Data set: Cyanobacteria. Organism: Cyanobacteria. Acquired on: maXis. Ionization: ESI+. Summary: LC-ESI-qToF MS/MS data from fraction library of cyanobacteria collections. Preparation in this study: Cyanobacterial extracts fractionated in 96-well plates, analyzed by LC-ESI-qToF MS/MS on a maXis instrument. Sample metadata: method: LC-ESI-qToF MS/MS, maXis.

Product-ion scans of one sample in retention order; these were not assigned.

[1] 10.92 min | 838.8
96.7:4 159.0:8 227.0:100 294.9:5 304.1:3 311.4:3 354.9:4 362.9:22 430.9:25 432.9:3 495.6:3 498.9:13 505.5:3 566.9:42 567.9:6 634.9:16 635.9:4 702.9:34 705.9:4 770.9:9 771.9:3 838.5:3

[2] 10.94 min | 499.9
69.4:6 91.0:5 106.1:5 109.8:5 159.0:23 161.1:7 226.9:5 227.0:100 227.9:6 229.0:4 244.3:4 294.9:6 362.9:24 363.9:8 430.9:13 434.9:5 494.6:6 495.5:6 495.6:8 496.6:16 496.9:4 497.6:21

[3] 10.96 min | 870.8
142.9:9 159.0:24 216.9:11 227.0:100 227.9:15 269.0:9 301.2:8 321.2:8 362.9:25 430.9:62 495.6:8 497.3:8 498.9:10 533.2:10 566.9:22 592.3:8 634.9:9 702.9:18 770.8:12 867.6:9 867.7:10 868.8:9

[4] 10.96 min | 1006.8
159.0:16 227.0:100 229.0:9 230.0:9 295.0:17 347.2:10 362.9:27 363.9:10 425.0:10 430.9:16 467.5:14 490.9:12 498.9:13 499.4:9 566.9:20 702.9:21 770.9:22 779.8:10 838.8:14 940.8:12 1004.2:11 1005.3:10

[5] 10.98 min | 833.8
87.2:10 159.0:13 227.0:100 227.0:14 294.9:35 301.2:8 362.9:47 363.9:9 421.2:8 425.9:8 430.9:33 454.9:8 498.9:16 510.6:8 566.9:15 570.9:8 619.5:8 662.8:10 702.9:33 766.5:8 770.9:15 830.7:9

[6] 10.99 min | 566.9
54.4:4 81.9:4 121.3:3 157.1:3 159.0:30 189.2:4 226.6:4 227.0:100 227.0:4 228.0:4 283.3:4 284.3:4 294.9:21 362.9:84 363.9:7 364.9:12 430.9:39 431.9:6 498.9:10 564.6:10 566.6:5 566.9:8

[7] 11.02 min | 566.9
100.6:5 107.1:5 108.8:5 112.9:5 159.0:39 227.0:100 283.3:5 284.3:5 294.9:27 309.3:5 362.9:66 363.9:11 389.1:5 430.9:22 432.9:8 482.5:5 485.3:5 498.9:4 502.9:4 506.6:4 523.3:4 564.6:7

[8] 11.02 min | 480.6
159.0:6 172.1:6 227.0:6 240.3:7 242.3:8 256.3:7 256.3:6 284.3:7 326.3:7 346.0:6 441.3:6 478.5:6 479.0:6 480.4:6 480.5:100

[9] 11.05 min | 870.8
159.0:15 205.4:10 227.0:100 294.9:16 354.9:9 362.9:30 363.9:9 364.6:10 430.9:36 431.9:10 447.9:10 498.9:15 556.9:10 592.3:12 593.3:17 702.9:17 702.9:9 738.5:11 832.3:17 838.8:11 867.6:15 868.6:23

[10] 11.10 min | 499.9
79.0:3 88.3:3 91.0:3 159.0:26 227.0:100 228.0:10 294.9:7 299.0:3 320.9:3 362.9:19 363.9:5 364.9:3 430.9:5 432.0:3 457.9:3 495.6:3 495.9:3 496.6:14 496.8:3 497.5:4 497.6:5

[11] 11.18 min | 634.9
131.3:10 159.0:55 226.9:100 228.0:28 256.3:7 294.9:16 295.9:7 362.9:85 363.9:7 406.9:7 430.9:60 431.9:7 455.0:7 497.0:7 498.9:17 522.6:7 566.9:16 601.4:8 631.4:14 632.4:15 632.6:8 634.7:13

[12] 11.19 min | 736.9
159.0:11 227.0:100 242.9:14 286.0:9 293.0:9 362.9:81 381.3:9 397.2:9 399.0:11 401.9:9 430.9:31 431.9:21 498.9:12 523.6:10 634.9:18 668.9:11 702.9:15 732.8:11 733.9:9 734.7:10 735.0:10 736.5:11

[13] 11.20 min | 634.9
62.5:5 101.4:4 130.2:5 137.4:4 159.0:26 226.9:100 229.0:10 247.0:4 293.0:4 294.9:7 324.4:4 352.3:5 362.9:47 364.9:5 378.3:4 430.9:51 498.9:13 566.9:13 569.4:4 598.9:5 632.6:4 634.9:5

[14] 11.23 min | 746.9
226.9:2 693.3:6 709.4:100 710.4:35 711.4:14 746.8:4

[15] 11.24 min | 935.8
159.0:20 199.1:11 226.9:100 242.9:8 257.0:9 260.7:9 269.2:10 272.3:9 273.1:9 277.1:10 362.9:14 430.9:14 433.5:8 498.9:24 536.9:12 566.9:21 566.9:10 597.8:10 634.9:21 702.9:10 899.2:8 933.7:9

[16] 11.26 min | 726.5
685.4:100 686.4:39 687.4:10

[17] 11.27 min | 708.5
197.9:9 226.9:39 362.9:15 383.1:9 439.2:21 440.2:8 494.3:8 495.3:99 496.3:43 497.3:10 551.3:46 552.3:13 553.3:11 607.4:28 608.4:24 663.5:69 664.4:60 704.4:9 705.4:14 705.5:9 706.5:12 708.5:100

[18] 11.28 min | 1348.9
226.9:6 430.9:3 566.9:3 682.8:2 684.4:2 685.1:2 685.4:100 686.3:2 686.4:50 686.5:5 687.4:6 688.4:4 689.2:2 701.4:2 727.5:2 1346.7:3 1346.8:2 1348.9:17

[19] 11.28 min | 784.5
112.9:10 118.1:25 121.0:8 122.1:100 122.1:9 123.1:42 124.1:33 159.0:13 216.9:9 227.0:30 242.9:10 453.3:9 584.0:11 647.6:13 684.4:9 685.4:64 686.4:27 687.4:20 688.3:9 704.9:11 726.1:8 784.8:11

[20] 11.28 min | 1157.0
226.9:15 256.3:3 270.3:3 362.9:5 399.3:4 411.9:3 430.9:5 493.6:4 494.6:100 495.6:64 495.7:3 496.6:8 496.8:3 498.9:16 685.4:6 685.5:5 686.4:4 784.0:3 788.8:3 1042.8:3 1077.3:3 1157.0:13

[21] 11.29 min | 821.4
76.5:4 133.1:5 156.1:5 157.1:5 158.1:6 159.0:9 161.1:5 162.1:7 178.3:5 226.9:11 323.0:5 336.9:4 379.9:5 432.9:5 488.8:7 615.8:6 617.9:5 672.8:6 685.4:100 686.4:37 687.4:18 821.6:8

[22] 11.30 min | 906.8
118.3:7 159.0:19 226.9:100 229.0:9 230.0:7 249.1:9 267.0:7 294.9:12 362.9:27 363.9:7 430.9:11 498.9:16 566.9:11 634.9:16 685.4:11 686.4:7 702.9:18 770.8:27 772.9:10 838.8:14 903.7:7 904.7:6

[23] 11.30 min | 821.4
130.1:6 157.1:6 157.2:7 159.0:8 160.1:7 162.1:12 163.1:6 164.1:7 165.1:6 226.9:17 320.9:7 430.9:10 434.9:6 442.9:7 446.9:6 448.9:6 495.3:8 567.9:7 618.9:6 685.4:100 686.4:51 720.5:7

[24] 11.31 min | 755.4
59.7:6 159.0:11 226.9:13 362.9:5 404.3:5 430.9:5 685.4:100 686.4:60 687.4:11 694.4:10 695.3:7 696.4:6 709.4:7 710.4:46 711.4:91 712.4:56 713.4:14 714.4:5 752.4:5 753.4:13 755.4:5 755.8:6

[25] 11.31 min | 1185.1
159.0:6 362.9:6 404.9:7 407.9:6 430.9:8 518.4:7 520.5:7 521.4:6 522.6:100 523.5:5 523.6:45 523.8:6 524.6:9 526.0:6 526.6:6 565.3:5 572.0:6 660.8:7 702.9:7 783.8:7 1156.8:7 1185.0:12

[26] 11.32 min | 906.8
151.1:6 159.0:14 175.9:5 226.9:100 249.2:6 294.9:8 303.9:7 362.9:28 364.9:6 430.9:22 437.2:10 498.9:18 566.9:22 634.9:32 635.9:9 636.9:7 654.5:6 685.4:8 701.4:5 702.9:23 770.8:22 906.8:6

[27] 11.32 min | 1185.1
159.0:7 199.1:7 226.9:16 230.0:7 362.9:10 364.9:7 432.9:9 485.8:7 502.9:8 509.1:7 522.6:100 523.5:11 523.6:78 525.8:7 557.8:8 583.9:7 636.4:9 839.8:8 1044.8:8 1121.4:8 1165.6:7 1185.0:19

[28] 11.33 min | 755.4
226.9:15 335.1:6 430.9:8 447.9:6 664.5:6 685.4:100 685.7:6 686.4:42 687.4:27 689.5:7 694.3:8 695.3:6 709.4:7 710.2:6 710.4:50 711.4:98 712.4:81 713.4:28 713.5:6 714.4:6 752.4:6 753.4:9

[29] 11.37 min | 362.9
51.8:4 100.0:3 112.6:3 122.4:4 140.1:3 159.0:58 221.8:3 227.0:100 227.0:4 228.0:5 229.0:3 259.0:3 293.2:4 319.0:3 360.1:3 360.4:2 361.2:4 362.7:3 363.2:3 363.2:3 363.3:9

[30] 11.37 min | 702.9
159.0:33 227.0:100 228.0:14 293.1:5 294.9:10 296.9:5 352.8:5 361.1:6 362.9:28 363.9:5 402.2:6 403.2:5 430.9:80 431.9:14 495.3:4 498.9:16 566.9:12 634.9:10 635.9:5 663.5:4 665.9:4 702.9:6

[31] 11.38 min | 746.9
159.0:3 227.0:5 242.9:5 256.1:3 303.1:2 430.9:3 498.9:3 543.3:3 544.9:2 566.9:5 608.9:3 654.3:3 655.5:3 693.4:5 694.4:5 695.3:2 709.4:100 709.5:3 710.4:49 711.4:16 744.8:3 746.8:11

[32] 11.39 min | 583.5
159.0:4 164.1:4 217.2:4 227.0:8 279.2:7 310.9:3 327.2:100 327.6:3 328.2:35 329.2:4 329.3:3 362.9:4 378.9:4 379.9:5 456.8:5 519.9:4 548.3:6 580.6:4 580.7:3 581.5:3 581.6:5 583.5:47

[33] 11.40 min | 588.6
159.0:49 226.9:66 248.9:40 271.0:43 311.3:46 315.2:51 327.2:47 328.2:61 329.2:92 331.3:43 335.2:43 362.9:93 385.9:51 467.2:44 584.0:47 585.5:80 585.9:41 586.5:100 586.6:40 587.0:51 588.4:33 588.5:69

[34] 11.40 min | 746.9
159.0:3 227.0:5 229.6:2 329.2:2 333.1:3 336.9:2 362.9:3 381.3:2 382.3:2 430.9:3 431.9:4 503.2:2 653.3:3 679.4:3 693.3:7 709.4:100 710.0:3 710.4:37 711.4:16 719.9:2 744.8:3 746.8:8

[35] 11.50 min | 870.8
133.0:10 159.0:39 160.0:11 212.1:10 227.0:100 228.0:10 229.0:10 235.1:10 271.0:10 295.0:12 363.0:26 366.9:9 431.0:23 432.0:14 466.6:12 566.9:26 567.0:10 634.9:15 702.9:12 727.5:11 767.9:10 867.6:18

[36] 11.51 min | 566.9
104.4:4 159.0:32 160.0:5 226.9:4 227.0:100 229.0:9 284.3:3 295.0:32 329.3:5 363.0:95 364.0:7 429.0:5 431.0:61 432.0:5 433.0:5 493.9:4 498.9:4 564.4:4 564.6:3 564.7:8 566.7:4 566.9:5

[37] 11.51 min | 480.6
227.0:5 228.3:4 242.3:4 280.0:4 284.4:4 299.9:6 313.4:4 320.2:4 330.9:5 382.3:4 395.1:4 441.3:5 446.3:4 464.6:4 477.4:5 478.3:4 478.5:4 478.5:6 478.6:4 480.6:100 480.7:4 480.8:3

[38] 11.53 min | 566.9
63.6:4 108.7:4 143.1:3 159.0:17 227.0:100 228.0:6 276.3:3 282.3:5 294.9:23 350.7:3 362.9:72 363.9:9 430.9:52 431.9:8 432.9:4 438.8:4 465.0:3 466.5:3 500.9:3 564.6:3 566.6:8 566.9:4

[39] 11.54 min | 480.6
99.1:5 226.9:4 242.3:4 256.3:8 328.9:4 397.0:5 418.3:5 433.8:4 441.3:3 464.5:4 478.5:12 479.0:5 480.5:100 480.6:4

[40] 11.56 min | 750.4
123.9:3 226.9:12 263.1:3 292.9:3 316.9:3 321.3:3 396.3:4 430.9:3 682.6:4 685.4:6 686.4:9 693.3:4 693.4:4 694.4:4 707.0:3 709.4:100 710.4:45 711.4:53 712.4:21 713.4:6 747.9:7 750.4:9

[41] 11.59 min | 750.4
226.9:4 320.9:3 417.8:3 420.9:3 465.1:3 498.9:4 558.5:3 685.4:6 693.3:4 694.4:5 695.3:7 709.4:100 709.5:3 710.4:23 711.4:46 712.4:20 713.4:5 713.4:3 746.8:5 747.6:3 747.8:6 748.8:3

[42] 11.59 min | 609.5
109.1:10 159.0:8 218.4:8 227.0:13 243.9:11 282.3:19 283.3:8 284.3:8 294.9:14 312.3:10 327.2:100 328.2:13 329.2:7 348.2:12 447.9:7 492.5:7 497.3:9 561.9:8 598.8:11 606.4:9 609.5:21 609.7:16

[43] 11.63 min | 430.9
102.2:2 158.9:2 159.0:18 226.9:100 227.0:2 228.0:10 294.9:3 362.9:7 364.9:2 371.1:2

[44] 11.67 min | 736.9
159.0:7 227.0:100 228.0:8 242.9:5 294.9:6 353.3:6 362.9:40 381.3:6 430.9:50 431.9:6 437.9:8 456.8:7 494.6:6 495.6:5 498.9:23 520.4:5 566.9:13 569.4:6 585.3:6 596.9:7 702.9:9 732.8:6

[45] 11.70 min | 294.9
91.0:10 149.9:5 157.0:6 159.0:100 160.0:7 160.1:11 166.0:5 219.2:5 227.0:67 228.0:3 233.1:5 293.2:5 295.2:6

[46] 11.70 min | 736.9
117.6:7 159.0:13 226.9:100 228.0:5 240.3:6 294.9:10 362.9:28 364.9:6 430.9:25 431.9:6 442.9:6 495.6:6 498.9:11 566.9:9 570.9:7 571.9:6 636.9:6 641.8:6 665.4:6 666.9:6 672.8:7 736.5:12

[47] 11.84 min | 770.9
159.0:26 226.9:100 228.0:5 235.1:7 263.1:10 294.9:7 345.2:4 352.8:4 362.9:36 417.0:5 430.9:34 431.0:4 431.9:6 473.1:7 497.3:4 498.9:43 499.9:4 566.9:27 568.9:11 634.9:29 702.9:11 770.9:4

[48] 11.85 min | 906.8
136.1:6 159.0:5 226.9:100 227.2:4 242.9:5 245.0:5 294.9:13 362.9:34 366.9:5 366.9:5 423.2:5 430.9:22 465.2:5 498.9:16 566.9:16 634.9:19 702.9:17 770.8:15 771.1:4 838.8:8 903.8:5 906.8:5

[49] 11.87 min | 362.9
91.0:6 158.9:7 159.0:80 160.9:6 207.0:6 226.9:100 227.9:5 250.9:6 251.1:10 302.0:6 361.1:6 361.2:9 361.2:11 361.3:5 363.2:9

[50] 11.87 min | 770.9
159.0:31 225.8:6 226.9:100 228.0:7 236.1:5 294.9:8 295.0:5 362.9:17 430.9:29 432.9:5 489.3:5 498.9:49 499.9:10 522.6:7 566.9:45 567.9:10 568.9:5 634.9:23 635.9:5 702.9:16 703.8:6 770.8:7

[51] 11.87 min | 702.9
146.1:5 159.0:45 226.9:100 229.0:5 271.9:6 294.9:8 362.9:21 363.9:6 366.9:7 401.2:5 430.9:75 431.9:14 432.0:5 432.9:6 432.9:8 498.9:22 566.9:27 567.9:5 634.9:13 645.5:6 702.6:5 702.9:13

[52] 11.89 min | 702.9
159.0:48 161.0:4 166.0:6 226.6:5 226.9:100 228.0:8 294.9:4 321.2:5 345.2:5 362.9:40 429.7:4 430.9:86 431.9:14 432.9:7 445.3:6 495.6:4 498.9:26 566.9:31 567.9:8 568.9:6 634.9:16 702.9:5

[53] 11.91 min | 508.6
159.0:2 163.2:2 226.9:3 256.3:10 257.3:3 270.3:4 284.3:5 284.9:2 285.3:3 302.3:2 330.0:2 340.2:2 381.0:2 439.5:2 442.3:2 504.9:2 505.5:3 505.7:2 505.8:2 506.6:2 508.2:2 508.5:100

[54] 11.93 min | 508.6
72.4:2 197.2:2 227.0:4 256.3:4 257.3:4 258.3:2 284.3:6 345.3:2 352.4:2 371.2:2 388.9:2 441.3:2 459.6:2 479.1:2 492.8:2 505.3:2 505.5:2 506.3:2 506.5:2 506.5:3 508.5:100 508.7:3

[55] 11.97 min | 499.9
91.0:4 159.0:26 159.0:4 160.0:4 184.9:4 227.0:100 228.0:9 229.0:5 248.7:4 294.9:7 295.0:3 353.1:4 362.9:25 363.9:3 424.3:4 430.9:9 432.1:4 457.3:3 485.3:4 495.6:7 496.6:5 497.3:3

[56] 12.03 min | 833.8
91.0:9 159.0:28 201.0:8 227.0:100 228.0:14 242.9:8 289.9:12 294.9:10 301.1:8 322.2:10 362.9:31 363.9:8 419.7:8 430.9:42 431.0:11 463.9:9 493.9:10 498.9:11 566.9:35 634.9:34 702.9:47 829.0:8

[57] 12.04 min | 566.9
86.2:8 91.0:8 91.9:8 159.0:64 214.1:7 227.0:100 228.0:9 270.9:8 294.9:28 352.2:7 362.9:90 363.9:28 364.9:18 430.9:59 431.9:12 464.5:11 487.0:8 507.6:7 530.5:8 564.6:10 566.6:13 566.9:9

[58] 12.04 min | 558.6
151.9:4 159.0:5 160.0:4 226.9:7 270.9:4 298.9:5 303.5:4 352.9:4 366.9:5 430.9:4 488.9:4 517.5:5 526.8:4 555.3:6 555.5:6 555.6:4 555.8:5 556.5:4 556.9:4 558.6:100 558.7:4

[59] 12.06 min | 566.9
55.4:4 73.9:4 159.0:34 168.1:4 226.7:5 227.0:100 228.0:7 282.3:4 287.7:4 294.9:18 362.9:59 363.9:15 421.2:5 429.2:4 430.9:77 466.5:5 498.9:19 502.9:4 525.3:5 564.6:8 566.6:9 566.9:5

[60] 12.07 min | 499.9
91.0:3 159.0:19 199.0:4 206.0:4 226.9:3 227.0:100 228.0:5 229.0:6 242.3:3 281.2:3 293.9:3 294.9:6 358.2:3 362.9:19 363.9:4 364.9:4 365.1:4 371.8:3 425.0:4 430.9:6 467.3:3 496.6:9

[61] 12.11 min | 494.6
97.1:1 159.0:3 159.0:1 160.3:1 227.0:13 242.3:2 256.9:1 270.3:2 289.0:2 294.9:1 326.4:1 346.0:1 357.9:1 362.9:2 381.3:1 382.3:1 430.9:1 437.0:1 492.3:2 492.5:2 494.5:1 494.6:100

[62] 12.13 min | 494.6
81.8:3 159.0:2 226.9:3 226.9:15 270.3:2 294.9:2 301.2:2 362.9:8 381.3:4 430.9:3 489.4:2 491.5:3 492.5:2 492.5:5 494.3:2 494.6:100 494.8:3

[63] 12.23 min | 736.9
159.0:51 220.0:10 226.9:100 255.0:14 294.9:17 362.9:37 364.9:12 403.0:9 430.9:45 431.9:12 462.8:9 520.6:11 566.9:24 634.9:15 636.9:9 641.1:9 664.5:9 701.9:10 702.9:13 703.8:9 736.5:14 736.7:11
